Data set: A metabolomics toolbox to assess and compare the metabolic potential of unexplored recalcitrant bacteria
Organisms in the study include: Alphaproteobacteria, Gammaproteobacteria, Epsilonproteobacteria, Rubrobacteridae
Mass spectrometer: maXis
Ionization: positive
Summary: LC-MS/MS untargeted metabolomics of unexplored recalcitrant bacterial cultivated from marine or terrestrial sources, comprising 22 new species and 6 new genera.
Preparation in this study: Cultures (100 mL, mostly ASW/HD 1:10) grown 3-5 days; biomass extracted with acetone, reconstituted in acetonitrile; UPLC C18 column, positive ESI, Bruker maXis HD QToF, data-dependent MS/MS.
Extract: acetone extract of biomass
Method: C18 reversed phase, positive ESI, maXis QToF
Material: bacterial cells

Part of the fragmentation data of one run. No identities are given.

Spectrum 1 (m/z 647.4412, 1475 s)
mz,intensity
307.2638,1
309.2795,2
647.4418,100

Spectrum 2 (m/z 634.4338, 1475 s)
mz,intensity
90.9764,5
158.9642,1
226.9512,11
294.9401,1
307.2639,1
309.2790,1
362.9266,3
603.4138,1
632.4481,1
634.4336,100

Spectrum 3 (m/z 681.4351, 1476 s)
mz,intensity
647.4415,100
647.9430,77
648.4446,33
648.9467,10

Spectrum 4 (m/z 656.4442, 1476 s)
mz,intensity
625.4266,5
625.9318,3
653.9727,1
656.4475,100

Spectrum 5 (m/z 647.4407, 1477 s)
mz,intensity
307.2635,1
309.2790,1
647.4415,100

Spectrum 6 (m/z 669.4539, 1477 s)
mz,intensity
307.2639,1
309.2786,1
603.4147,1
634.4343,5
634.9348,3
635.4383,1
669.4548,100

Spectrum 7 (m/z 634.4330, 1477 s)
mz,intensity
90.9765,4
158.9636,1
226.9517,11
283.2625,1
294.9396,1
307.2641,1
309.2775,1
362.9270,3
430.9140,1
632.4481,1
634.4339,100

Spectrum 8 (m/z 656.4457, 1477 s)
mz,intensity
309.2795,1
625.4287,5
625.9315,4
653.9764,1
656.4471,100

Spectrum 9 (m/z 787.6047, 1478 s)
mz,intensity
647.4395,3
647.9424,3
787.6050,100

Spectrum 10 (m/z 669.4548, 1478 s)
mz,intensity
307.2641,1
309.2795,2
310.2818,1
634.4354,1
634.9375,1
669.4554,100

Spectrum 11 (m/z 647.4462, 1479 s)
mz,intensity
307.2638,1
309.2795,1
647.4422,100

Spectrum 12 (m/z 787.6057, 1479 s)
mz,intensity
647.4402,2
669.4562,3
669.9584,2
787.6059,100

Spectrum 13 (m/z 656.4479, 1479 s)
mz,intensity
309.2794,1
625.4301,4
625.9296,2
653.9687,1
656.4474,100

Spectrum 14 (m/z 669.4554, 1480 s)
mz,intensity
307.2640,1
309.2797,2
669.4556,100

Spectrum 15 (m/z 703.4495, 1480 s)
mz,intensity
90.9768,7
226.9514,9
362.9280,5
669.4556,100
669.9568,80
670.4592,35
670.9600,13

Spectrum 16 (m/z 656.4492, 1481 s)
mz,intensity
283.2636,1
307.2651,1
309.2779,1
625.4287,2
625.9296,1
654.4595,1
656.4470,100

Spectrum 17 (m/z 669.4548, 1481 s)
mz,intensity
307.2640,2
309.2792,2
310.2830,1
669.4547,100

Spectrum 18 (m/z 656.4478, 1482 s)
mz,intensity
283.2641,1
307.2646,1
309.2802,1
653.9754,1
656.4464,100

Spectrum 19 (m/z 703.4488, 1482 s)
mz,intensity
90.9764,4
226.9511,6
669.4536,100
669.9553,75
670.4567,32
670.9578,11

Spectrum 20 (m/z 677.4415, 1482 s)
mz,intensity
281.2477,7
309.2787,7
647.4420,9
675.4772,7
677.4412,100

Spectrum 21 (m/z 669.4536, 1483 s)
mz,intensity
307.2636,2
308.2662,1
309.2794,2
310.2827,1
669.4544,100

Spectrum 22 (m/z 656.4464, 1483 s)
mz,intensity
283.2628,2
307.2633,1
309.2790,1
625.9293,1
654.4679,1
656.4462,100

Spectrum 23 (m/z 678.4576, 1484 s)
mz,intensity
281.2479,2
309.2802,2
647.4429,7
647.9407,4
675.9857,2
676.4821,2
678.4592,100

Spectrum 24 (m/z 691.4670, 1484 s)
mz,intensity
307.2634,1
309.2797,2
656.4460,4
656.9493,3
657.4509,2
657.9521,1
691.4675,100

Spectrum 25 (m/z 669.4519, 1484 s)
mz,intensity
307.2639,2
308.2670,1
309.2794,3
310.2828,1
669.4544,100

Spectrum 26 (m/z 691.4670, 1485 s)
mz,intensity
307.2652,1
309.2797,2
310.2826,1
656.4459,2
656.9470,1
657.4522,1
691.4675,100

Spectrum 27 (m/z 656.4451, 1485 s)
mz,intensity
283.2636,1
307.2634,1
653.9720,1
654.4716,1
656.4466,100

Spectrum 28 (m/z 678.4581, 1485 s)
mz,intensity
281.2479,1
309.2800,1
647.4405,5
647.9429,3
675.9843,2
676.4834,2
678.4592,100

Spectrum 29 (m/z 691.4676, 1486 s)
mz,intensity
307.2637,2
309.2792,2
310.2838,1
691.4680,100

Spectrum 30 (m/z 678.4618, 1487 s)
mz,intensity
309.2790,1
647.4418,2
675.9878,2
676.4907,2
678.4603,100

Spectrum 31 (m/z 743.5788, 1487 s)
mz,intensity
691.4681,12
691.9697,6
741.5268,5
742.0245,7
743.5786,100

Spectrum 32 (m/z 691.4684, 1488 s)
mz,intensity
307.2641,1
309.2793,2
691.4682,100

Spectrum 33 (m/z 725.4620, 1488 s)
mz,intensity
691.4682,100
691.9695,74
692.4707,38
692.9731,12
723.4988,6

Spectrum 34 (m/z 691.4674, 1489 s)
mz,intensity
307.2643,1
309.2797,2
691.4686,100

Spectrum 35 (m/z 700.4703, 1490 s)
mz,intensity
669.4569,6
697.9985,8
698.4980,5
700.4729,100

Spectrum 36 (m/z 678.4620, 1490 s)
mz,intensity
283.2635,2
307.2641,1
675.9833,2
676.4856,1
678.4610,100

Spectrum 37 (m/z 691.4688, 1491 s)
mz,intensity
307.2638,2
309.2794,2
310.2825,1
691.4680,100

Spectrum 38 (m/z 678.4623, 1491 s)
mz,intensity
283.2633,2
675.9862,2
676.4810,1
678.4601,100

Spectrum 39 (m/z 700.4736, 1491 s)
mz,intensity
669.4533,5
669.9543,2
698.0009,2
698.5000,7
700.4726,100

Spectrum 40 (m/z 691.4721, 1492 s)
mz,intensity
307.2636,2
308.2675,1
309.2798,2
310.2829,1
691.4688,100

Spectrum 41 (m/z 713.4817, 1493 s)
mz,intensity
307.2623,1
309.2804,2
678.4606,3
678.9629,3
679.4595,1
713.4815,100

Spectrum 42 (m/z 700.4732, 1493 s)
mz,intensity
90.9766,2
226.9519,2
281.2492,1
309.2801,3
362.9277,2
669.4549,7
669.9567,3
697.9989,3
698.4996,4
700.4733,100

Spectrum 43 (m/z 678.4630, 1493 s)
mz,intensity
283.2649,2
307.2635,1
675.9855,2
676.4871,1
678.4603,100

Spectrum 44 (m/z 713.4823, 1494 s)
mz,intensity
307.2645,2
308.2675,1
309.2794,2
310.2834,1
678.4612,1
678.9616,1
679.4644,1
713.4819,100

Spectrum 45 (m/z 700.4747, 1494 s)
mz,intensity
90.9765,4
226.9519,6
309.2781,1
362.9289,4
430.9140,2
669.4541,4
669.9575,2
670.4611,1
697.9986,3
698.4989,4
700.4737,100

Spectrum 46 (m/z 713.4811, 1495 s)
mz,intensity
307.2636,3
308.2669,1
309.2795,3
310.2832,1
713.4813,100

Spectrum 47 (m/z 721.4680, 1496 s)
mz,intensity
309.2787,2
691.4693,7
719.5077,5
721.4686,100

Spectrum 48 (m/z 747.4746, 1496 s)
mz,intensity
713.4814,100
713.9835,80
714.4848,41
714.9875,14
745.5116,5

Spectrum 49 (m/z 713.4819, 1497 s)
mz,intensity
307.2639,3
308.2673,1
309.2795,3
310.2826,1
713.4810,100

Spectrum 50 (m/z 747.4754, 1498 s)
mz,intensity
713.4818,100
713.9839,85
714.4847,39
714.9866,14
745.5087,5

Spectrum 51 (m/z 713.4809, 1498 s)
mz,intensity
307.2641,3
308.2674,1
309.2798,4
310.2819,1
713.4820,100

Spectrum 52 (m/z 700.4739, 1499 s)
mz,intensity
90.9769,3
158.9640,1
226.9523,6
283.2658,2
294.9377,1
307.2644,2
362.9274,3
430.9149,2
669.4543,1
697.9928,1
698.5009,2
700.4744,100

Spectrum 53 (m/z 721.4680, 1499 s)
mz,intensity
309.2804,3
691.4702,5
719.5132,7
721.4698,100

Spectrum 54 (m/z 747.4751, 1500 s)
mz,intensity
713.4817,100
713.9835,83
714.4855,36
714.9875,13
745.5078,5

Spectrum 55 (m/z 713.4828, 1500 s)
mz,intensity
307.2645,3
308.2674,1
309.2800,4
310.2839,1
713.4821,100

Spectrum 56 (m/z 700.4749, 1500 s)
mz,intensity
90.9770,6
158.9651,1
226.9518,6
283.2640,3
294.9404,1
307.2638,2
362.9279,3
430.9156,2
697.9991,2
698.5003,2
700.4741,100

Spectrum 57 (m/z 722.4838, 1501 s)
mz,intensity
281.2463,2
309.2804,2
691.4692,12
691.9706,6
720.0121,4
720.5129,4
722.4831,100

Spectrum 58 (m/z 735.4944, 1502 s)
mz,intensity
226.9499,2
309.2793,2
700.4753,10
700.9755,6
701.4797,3
701.9783,2
735.4939,100

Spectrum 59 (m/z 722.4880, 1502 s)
mz,intensity
281.2480,3
309.2802,2
691.4663,4
691.9676,4
720.0089,4
720.5095,2
722.4845,100

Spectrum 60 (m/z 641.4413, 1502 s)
mz,intensity
639.4550,3
641.4423,100

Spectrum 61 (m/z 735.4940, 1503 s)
mz,intensity
226.9518,1
307.2635,2
309.2799,3
310.2840,1
700.4744,2
700.9760,1
733.5087,1
735.4950,100

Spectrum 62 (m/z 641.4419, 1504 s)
mz,intensity
283.2639,3
639.5510,3
641.4421,100

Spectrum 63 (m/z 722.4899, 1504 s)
mz,intensity
309.2781,2
691.4706,5
720.0123,5
720.5117,4
722.4855,100

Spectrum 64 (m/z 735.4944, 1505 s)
mz,intensity
307.2633,2
308.2676,1
309.2794,3
310.2826,1
735.4943,100

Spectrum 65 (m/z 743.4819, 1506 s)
mz,intensity
90.9765,8
129.9874,3
226.9515,5
265.9633,9
401.9391,4
713.4813,16
713.9814,4
741.5228,9
743.4823,100

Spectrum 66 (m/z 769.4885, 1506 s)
mz,intensity
90.9767,15
158.9637,5
226.9519,13
362.9275,17
430.9143,7
735.4949,100
735.9974,92
736.4990,49
736.9985,13
767.0593,4

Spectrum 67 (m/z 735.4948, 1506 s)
mz,intensity
307.2639,3
308.2674,1
309.2793,3
310.2827,1
735.4940,100

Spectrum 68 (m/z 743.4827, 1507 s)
mz,intensity
90.9770,3
226.9517,5
265.9637,7
309.2773,3
713.4813,7
713.9816,2
741.5208,6
743.4810,100

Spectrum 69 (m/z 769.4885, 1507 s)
mz,intensity
90.9766,11
226.9519,11
362.9267,8
430.9137,8
735.4949,100
735.9962,85
736.4977,37
736.9988,17

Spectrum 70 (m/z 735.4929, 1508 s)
mz,intensity
307.2640,3
308.2671,1
309.2789,4
310.2824,1
735.4941,100

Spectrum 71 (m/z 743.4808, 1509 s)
mz,intensity
90.9768,5
129.9874,2
226.9513,6
265.9623,6
309.2787,4
713.4816,6
713.9838,2
741.5253,7
743.4827,100

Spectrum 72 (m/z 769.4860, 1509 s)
mz,intensity
90.9766,8
158.9642,4
226.9521,10
362.9266,8
430.9141,7
735.4950,100
735.9968,87
736.4985,44
736.9987,9

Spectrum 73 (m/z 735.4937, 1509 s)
mz,intensity
81.0696,1
307.2642,3
308.2677,1
309.2797,4
310.2823,1
735.4946,100

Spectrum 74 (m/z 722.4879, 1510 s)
mz,intensity
283.2624,3
307.2641,2
706.9692,1
720.0102,2
720.5092,4
722.4861,100

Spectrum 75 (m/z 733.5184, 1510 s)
mz,intensity
67.0538,8
69.0696,5
81.0695,12
95.0856,10
97.1012,5
256.9634,5
271.1538,6
307.2635,76
308.2681,17
309.2794,100
310.2830,22
731.4902,19
731.9928,22
733.5161,14

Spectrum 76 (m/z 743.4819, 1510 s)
mz,intensity
90.9764,4
129.9876,3
226.9519,7
265.9608,6
309.2794,3
713.4810,4
713.9836,2
741.5223,7
743.4810,100

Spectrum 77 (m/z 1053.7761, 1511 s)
mz,intensity
771.5228,4
772.5189,1
843.5405,1
1053.7769,100

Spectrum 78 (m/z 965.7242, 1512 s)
mz,intensity
226.9510,2
965.7268,100

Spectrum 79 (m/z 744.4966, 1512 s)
mz,intensity
226.9528,8
265.9620,5
713.4785,7
713.9825,6
742.0215,9
744.4962,100

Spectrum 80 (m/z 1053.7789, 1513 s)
mz,intensity
771.5212,4
772.5240,1
773.5262,1
843.5416,1
844.5466,1
857.5591,1
1053.7772,100

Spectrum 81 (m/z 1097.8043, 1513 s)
mz,intensity
815.5490,5
816.5527,3
887.5717,1
1097.8040,100

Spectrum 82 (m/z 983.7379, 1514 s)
mz,intensity
981.6997,6
983.7364,100

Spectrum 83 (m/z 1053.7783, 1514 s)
mz,intensity
771.5238,3
772.5265,2
843.5433,1
1053.7786,100

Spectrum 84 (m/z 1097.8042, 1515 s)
mz,intensity
771.5233,1
815.5472,6
816.5504,3
887.5699,1
901.5835,1
1097.8037,100

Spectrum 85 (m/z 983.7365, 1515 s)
mz,intensity
701.4797,1
981.7015,4
983.7368,100

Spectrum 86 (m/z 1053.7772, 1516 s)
mz,intensity
771.5223,3
772.5251,1
843.5445,1
857.5606,1
1053.7781,100

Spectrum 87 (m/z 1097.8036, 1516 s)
mz,intensity
771.5265,1
815.5497,6
816.5528,3
817.5583,1
887.5718,1
888.5748,1
901.5859,1
902.5898,1
1027.7601,1
1097.8053,100

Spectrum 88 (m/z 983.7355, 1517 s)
mz,intensity
701.4816,1
727.4933,1
981.6987,5
983.7363,100

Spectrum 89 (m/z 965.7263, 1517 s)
mz,intensity
683.4706,1
965.7262,100

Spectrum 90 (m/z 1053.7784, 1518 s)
mz,intensity
771.5227,4
772.5270,2
773.5316,1
843.5439,1
844.5457,1
857.5577,1
1053.7777,100

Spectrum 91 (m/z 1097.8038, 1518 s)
mz,intensity
533.2938,1
771.5214,1
815.5495,7
816.5518,3
817.5549,1
887.5679,2
888.5718,1
901.5884,1
1097.8042,100
